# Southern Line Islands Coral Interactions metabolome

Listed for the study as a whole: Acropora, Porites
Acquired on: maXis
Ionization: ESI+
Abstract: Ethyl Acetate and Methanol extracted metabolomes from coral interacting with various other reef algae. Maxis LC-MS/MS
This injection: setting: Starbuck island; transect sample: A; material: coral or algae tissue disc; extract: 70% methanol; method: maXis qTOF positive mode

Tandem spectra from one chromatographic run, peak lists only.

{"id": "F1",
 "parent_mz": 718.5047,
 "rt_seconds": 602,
 "mzs": [260.9537,340.8791,362.9247,447.9065,466.5334,714.5090,715.3746,715.5452,715.5649,716.5166],
 "intensities": [0.55,0.51,0.71,0.55,1.00,0.52,0.51,0.90,0.78,0.90]}

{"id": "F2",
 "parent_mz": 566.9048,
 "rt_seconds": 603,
 "mzs": [226.9514,265.2369,275.8835,362.9281,520.5798,548.5771,563.3781,564.3848,564.8736,565.3300],
 "intensities": [1.00,0.13,0.11,0.24,0.11,0.11,0.16,0.20,0.12,0.18]}

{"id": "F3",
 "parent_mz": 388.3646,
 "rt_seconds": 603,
 "mzs": [57.0518,141.0134,143.0866,217.0987,271.0614,276.1212,303.2027,306.1696,319.1125,329.1706],
 "intensities": [0.83,0.93,0.85,1.00,0.96,0.83,0.83,0.87,0.85,0.91]}

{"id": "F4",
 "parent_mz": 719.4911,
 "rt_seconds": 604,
 "mzs": [226.9534,242.9267,291.1889,302.1501,466.5310,587.4979,658.4626,716.5054,717.5149,717.5605],
 "intensities": [1.00,0.40,0.31,0.32,0.80,0.40,0.58,0.47,0.41,0.47]}

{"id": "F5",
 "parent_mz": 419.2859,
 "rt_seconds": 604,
 "mzs": [197.1902,205.1219,290.0983,293.1321,334.2236,343.1460,359.2448,417.1822,417.2603,417.3322],
 "intensities": [0.38,0.40,0.37,0.48,0.44,0.37,0.40,0.52,1.00,0.54]}

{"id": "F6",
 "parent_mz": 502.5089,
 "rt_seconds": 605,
 "mzs": [158.9669,226.9557,291.2306,437.2375,443.3171,485.4056,499.4011,500.4073,500.4370,500.5222],
 "intensities": [0.25,0.26,0.30,0.26,0.22,0.23,0.38,0.29,0.22,1.00]}

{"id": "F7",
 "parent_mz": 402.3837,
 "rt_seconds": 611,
 "mzs": [107.0884,132.0803,150.0908,151.0939,207.0995,239.0868,283.7070,313.1960,331.2220,359.2096],
 "intensities": [0.15,0.15,1.00,0.14,0.13,0.08,0.09,0.09,0.08,0.10]}

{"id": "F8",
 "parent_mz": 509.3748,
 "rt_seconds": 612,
 "mzs": [256.2620,258.2809,284.2957,285.2968,397.2338,398.2458,469.3293,506.3434,506.5662,507.3268],
 "intensities": [0.46,0.31,0.29,0.29,0.85,0.29,0.30,0.30,0.36,1.00]}

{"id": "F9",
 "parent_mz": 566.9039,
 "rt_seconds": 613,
 "mzs": [158.9638,226.9498,282.3174,293.1438,483.3640,520.5663,564.3740,565.3349,565.3641,565.3743],
 "intensities": [0.21,1.00,0.18,0.12,0.13,0.29,0.19,0.13,0.15,0.17]}

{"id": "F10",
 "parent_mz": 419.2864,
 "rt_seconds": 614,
 "mzs": [151.0705,192.0728,209.0715,265.2631,293.1322,321.1743,361.2358,371.2362,417.2506,417.3012],
 "intensities": [0.62,0.51,0.50,0.65,0.67,0.52,0.73,0.55,1.00,0.69]}

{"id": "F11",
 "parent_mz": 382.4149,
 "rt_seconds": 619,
 "mzs": [107.9652,123.0570,158.1555,175.1406,177.1216,201.0430,282.3131,315.2190,319.0230,342.2059],
 "intensities": [0.12,0.12,1.00,0.13,0.11,0.12,0.21,0.20,0.13,0.12]}

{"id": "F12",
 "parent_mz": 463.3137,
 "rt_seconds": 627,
 "mzs": [163.1548,177.1320,194.0848,242.2865,319.9013,377.1830,460.8205,461.2766,461.3656,461.4303],
 "intensities": [0.56,0.51,0.40,0.80,0.43,0.70,0.42,0.87,1.00,0.61]}

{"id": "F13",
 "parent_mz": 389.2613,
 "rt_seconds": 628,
 "mzs": [132.0790,138.0954,149.0225,158.9623,161.8460,164.1175,185.8947,255.0676,317.1738,387.2241],
 "intensities": [0.60,0.74,0.58,0.70,0.62,0.60,0.60,0.77,0.64,1.00]}

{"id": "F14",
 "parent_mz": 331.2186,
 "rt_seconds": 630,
 "mzs": [109.0829,118.9674,134.0950,149.0931,191.0728,254.0548,265.1076,275.1595,285.0759,329.1653],
 "intensities": [0.89,0.95,1.00,0.89,0.91,0.84,0.84,0.84,0.95,0.98]}

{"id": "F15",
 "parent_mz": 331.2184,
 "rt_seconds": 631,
 "mzs": [150.0915,159.1109,198.1587,203.0581,240.2691,258.1226,287.2009,290.1395,329.1603,329.2104],
 "intensities": [0.84,0.70,0.84,0.82,0.80,0.70,0.72,0.90,1.00,0.80]}

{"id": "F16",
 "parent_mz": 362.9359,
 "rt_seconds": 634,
 "mzs": [71.8943,158.9642,165.0854,191.0562,226.9529,251.1256,304.1633,343.2122,361.2292,361.2693],
 "intensities": [0.24,0.59,0.19,0.22,0.29,0.28,0.22,0.23,0.77,1.00]}

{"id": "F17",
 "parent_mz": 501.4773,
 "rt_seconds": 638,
 "mzs": [123.0406,158.9631,165.0931,221.0934,226.9511,333.2818,433.9122,498.5791,499.3604,499.4552],
 "intensities": [0.44,1.00,0.60,0.31,0.59,0.29,0.34,0.31,0.42,0.89]}

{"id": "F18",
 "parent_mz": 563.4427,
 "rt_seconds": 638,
 "mzs": [158.9612,226.9512,282.3159,284.2931,451.3083,561.3478,561.3826,561.4187,561.4572,561.5144],
 "intensities": [0.24,1.00,0.16,0.09,0.18,0.23,0.14,0.17,0.10,0.10]}

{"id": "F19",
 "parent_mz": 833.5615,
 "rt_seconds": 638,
 "mzs": [226.9522,295.1206,346.1637,362.9261,364.1730,430.9132,494.5669,495.5667,829.5990,830.5822],
 "intensities": [0.32,0.51,0.65,0.32,0.41,0.39,1.00,0.58,0.34,0.59]}

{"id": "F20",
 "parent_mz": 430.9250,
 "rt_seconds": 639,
 "mzs": [110.0226,158.9640,226.9510,279.1660,301.1238,359.1793,429.2183,429.2558,429.3032,429.3279],
 "intensities": [0.08,0.44,1.00,0.07,0.08,0.07,0.08,0.09,0.17,0.18]}

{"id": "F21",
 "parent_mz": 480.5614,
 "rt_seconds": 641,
 "mzs": [137.1280,156.9628,157.1660,193.0728,291.1707,295.1612,393.2256,436.4828,477.2772,477.2885],
 "intensities": [0.59,1.00,0.59,0.85,0.68,0.68,0.67,0.80,0.59,0.87]}

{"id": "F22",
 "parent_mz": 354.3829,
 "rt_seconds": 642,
 "mzs": [112.1157,121.1043,153.0905,185.1168,205.0791,216.9139,223.1311,284.2900,336.3744,338.3769],
 "intensities": [0.88,0.73,0.93,0.70,0.88,1.00,0.73,0.80,0.76,0.81]}

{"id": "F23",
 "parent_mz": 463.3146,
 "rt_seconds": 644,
 "mzs": [156.0720,163.1575,207.0966,295.1808,403.2422,443.3415,461.2654,461.3265,461.3460,461.3820],
 "intensities": [0.42,0.38,0.39,0.47,0.47,0.71,0.90,1.00,0.89,0.52]}

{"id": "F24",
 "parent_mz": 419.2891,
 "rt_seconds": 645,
 "mzs": [131.0427,235.2093,247.1956,249.0986,261.1495,263.1709,285.0793,361.2278,417.2384,417.2806],
 "intensities": [0.42,0.46,0.43,0.40,0.43,0.43,0.41,0.50,1.00,0.83]}

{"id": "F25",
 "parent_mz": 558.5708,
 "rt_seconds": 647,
 "mzs": [101.0626,179.1143,216.9241,303.1656,347.2175,362.1804,444.8135,503.3628,529.2701,555.4925],
 "intensities": [0.94,0.78,1.00,0.78,0.79,0.90,0.78,0.84,0.85,0.81]}

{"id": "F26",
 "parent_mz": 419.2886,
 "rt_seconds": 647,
 "mzs": [123.0440,176.9526,191.1061,260.1343,330.1696,333.2457,359.1967,371.2437,417.2463,417.2949],
 "intensities": [0.44,0.55,0.45,0.45,0.49,0.44,0.51,0.47,1.00,0.98]}

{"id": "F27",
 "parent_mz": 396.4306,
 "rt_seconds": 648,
 "mzs": [127.1216,144.1377,154.1573,158.1570,172.1687,173.1723,174.1775,200.2047,337.1770,394.3596],
 "intensities": [0.06,0.09,0.15,0.08,1.00,0.14,0.06,0.08,0.06,0.06]}

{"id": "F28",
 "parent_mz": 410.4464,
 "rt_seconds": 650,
 "mzs": [135.0762,149.1269,158.1558,172.1691,235.1387,236.1317,242.2417,372.0371,408.2378,408.4290],
 "intensities": [0.46,0.43,1.00,0.38,0.52,0.42,0.51,0.49,0.43,0.38]}

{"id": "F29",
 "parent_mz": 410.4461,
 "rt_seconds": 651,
 "mzs": [111.1166,114.0924,158.1530,159.1151,161.1324,190.1655,209.1976,236.0640,268.3019,408.2492],
 "intensities": [0.88,0.46,1.00,0.43,0.58,0.44,0.45,0.53,0.44,0.60]}

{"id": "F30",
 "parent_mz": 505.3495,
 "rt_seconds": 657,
 "mzs": [371.1629,447.3173,485.3874,502.3953,502.4557,503.2762,503.3208,503.3682,503.4077,503.4796],
 "intensities": [0.66,0.44,0.59,0.61,0.42,1.00,0.99,0.89,0.72,0.45]}
